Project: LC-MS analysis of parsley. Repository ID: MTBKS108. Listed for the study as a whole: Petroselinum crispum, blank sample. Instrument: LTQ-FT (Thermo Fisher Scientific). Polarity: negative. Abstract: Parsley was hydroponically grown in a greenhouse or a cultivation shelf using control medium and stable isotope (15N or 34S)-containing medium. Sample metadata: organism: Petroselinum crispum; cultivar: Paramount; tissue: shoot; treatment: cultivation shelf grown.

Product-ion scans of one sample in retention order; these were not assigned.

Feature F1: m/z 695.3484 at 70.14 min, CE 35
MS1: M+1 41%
No. | MZ | rel_int
1 | 255.198 | 28
2 | 279.228 | 41
3 | 397.332 | 76
4 | 401.261 | 25
5 | 469.109 | 24
6 | 501.570 | 27
7 | 533.301 | 20
8 | 558.653 | 59
9 | 605.702 | 24
10 | 631.221 | 69
11 | 633.304 | 30
12 | 636.495 | 46
13 | 649.203 | 999
14 | 677.861 | 37
15 | 679.470 | 59

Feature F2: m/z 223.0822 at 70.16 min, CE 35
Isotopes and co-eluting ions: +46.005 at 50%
No. | MZ | rel_int
1 | 163.051 | 999
2 | 205.010 | 26

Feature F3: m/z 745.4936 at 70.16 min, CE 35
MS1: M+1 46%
No. | MZ | rel_int
1 | 255.309 | 999
2 | 265.185 | 41
3 | 361.168 | 46
4 | 391.460 | 53
5 | 402.240 | 29
6 | 415.288 | 376
7 | 482.891 | 24
8 | 489.344 | 263
9 | 537.338 | 80
10 | 561.231 | 68
11 | 563.748 | 22
12 | 599.463 | 37
13 | 642.902 | 28
14 | 671.326 | 25
15 | 673.228 | 29
16 | 681.009 | 241
17 | 683.847 | 42
18 | 698.966 | 105
19 | 700.221 | 33
20 | 701.265 | 492
21 | 714.370 | 80
22 | 717.428 | 22
23 | 722.879 | 88
24 | 726.162 | 25
25 | 727.166 | 172
26 | 730.705 | 28

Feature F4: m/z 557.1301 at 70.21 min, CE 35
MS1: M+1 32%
No. | MZ | rel_int
1 | 471.063 | 32
2 | 513.160 | 999

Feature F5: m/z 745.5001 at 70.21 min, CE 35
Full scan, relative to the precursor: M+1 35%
No. | MZ | rel_int
1 | 255.272 | 710
2 | 279.228 | 999
3 | 391.387 | 67
4 | 415.442 | 335
5 | 479.490 | 36
6 | 489.507 | 152
7 | 507.325 | 123
8 | 517.086 | 35
9 | 530.853 | 30
10 | 536.696 | 54
11 | 537.429 | 91
12 | 564.165 | 20
13 | 589.434 | 42
14 | 633.321 | 31
15 | 645.437 | 23
16 | 651.041 | 68
17 | 657.506 | 57
18 | 661.634 | 66
19 | 671.575 | 44
20 | 681.269 | 245
21 | 699.219 | 34
22 | 700.016 | 77
23 | 701.181 | 341
24 | 709.018 | 60
25 | 718.420 | 121
26 | 724.239 | 136
27 | 727.531 | 158

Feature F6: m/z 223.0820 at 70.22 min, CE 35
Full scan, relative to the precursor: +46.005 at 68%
No. | MZ | rel_int
1 | 162.985 | 999

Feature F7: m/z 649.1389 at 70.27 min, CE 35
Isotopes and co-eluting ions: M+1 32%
No. | MZ | rel_int
1 | 397.234 | 31
2 | 432.335 | 24
3 | 585.675 | 33
4 | 587.529 | 48
5 | 595.535 | 39
6 | 603.346 | 22
7 | 605.206 | 999
8 | 613.423 | 56
9 | 617.577 | 44
10 | 631.401 | 31

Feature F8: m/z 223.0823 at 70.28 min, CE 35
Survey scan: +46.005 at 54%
No. | MZ | rel_int
1 | 163.021 | 999
2 | 179.076 | 28
3 | 180.982 | 21
4 | 205.083 | 27

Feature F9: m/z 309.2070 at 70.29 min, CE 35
No. | MZ | rel_int
1 | 183.131 | 481
2 | 191.059 | 43
3 | 195.136 | 41
4 | 209.105 | 188
5 | 221.074 | 38
6 | 229.275 | 68
7 | 239.185 | 197
8 | 247.135 | 25
9 | 265.066 | 20
10 | 273.230 | 121
11 | 291.234 | 999

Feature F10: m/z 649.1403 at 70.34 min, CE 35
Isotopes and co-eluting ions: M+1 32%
No. | MZ | rel_int
1 | 272.167 | 56
2 | 397.325 | 69
3 | 477.568 | 20
4 | 512.450 | 25
5 | 517.296 | 31
6 | 547.383 | 34
7 | 555.675 | 33
8 | 562.965 | 35
9 | 573.286 | 27
10 | 587.835 | 26
11 | 603.827 | 20
12 | 605.281 | 999
13 | 630.916 | 96
14 | 631.549 | 42

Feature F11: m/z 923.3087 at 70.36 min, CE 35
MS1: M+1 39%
No. | MZ | rel_int
1 | 375.252 | 23
2 | 388.339 | 22
3 | 519.472 | 27
4 | 532.877 | 29
5 | 551.208 | 60
6 | 699.417 | 35
7 | 727.347 | 999
8 | 781.274 | 32
9 | 819.783 | 39
10 | 845.773 | 62
11 | 875.293 | 21
12 | 886.840 | 22
13 | 893.216 | 26
14 | 905.355 | 52

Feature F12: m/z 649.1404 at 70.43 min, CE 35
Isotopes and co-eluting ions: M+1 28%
No. | MZ | rel_int
1 | 194.131 | 33
2 | 259.978 | 23
3 | 272.103 | 70
4 | 273.070 | 86
5 | 273.954 | 38
6 | 289.984 | 37
7 | 291.991 | 76
8 | 328.928 | 22
9 | 375.420 | 36
10 | 379.332 | 21
11 | 392.420 | 34
12 | 477.216 | 35
13 | 485.124 | 23
14 | 518.392 | 23
15 | 557.093 | 22
16 | 585.404 | 22
17 | 586.584 | 23
18 | 588.268 | 48
19 | 602.992 | 92
20 | 603.630 | 24
21 | 604.735 | 61
22 | 605.337 | 999
23 | 606.276 | 65
24 | 613.258 | 41
25 | 617.433 | 31
26 | 627.058 | 22
27 | 631.387 | 147
28 | 634.759 | 24
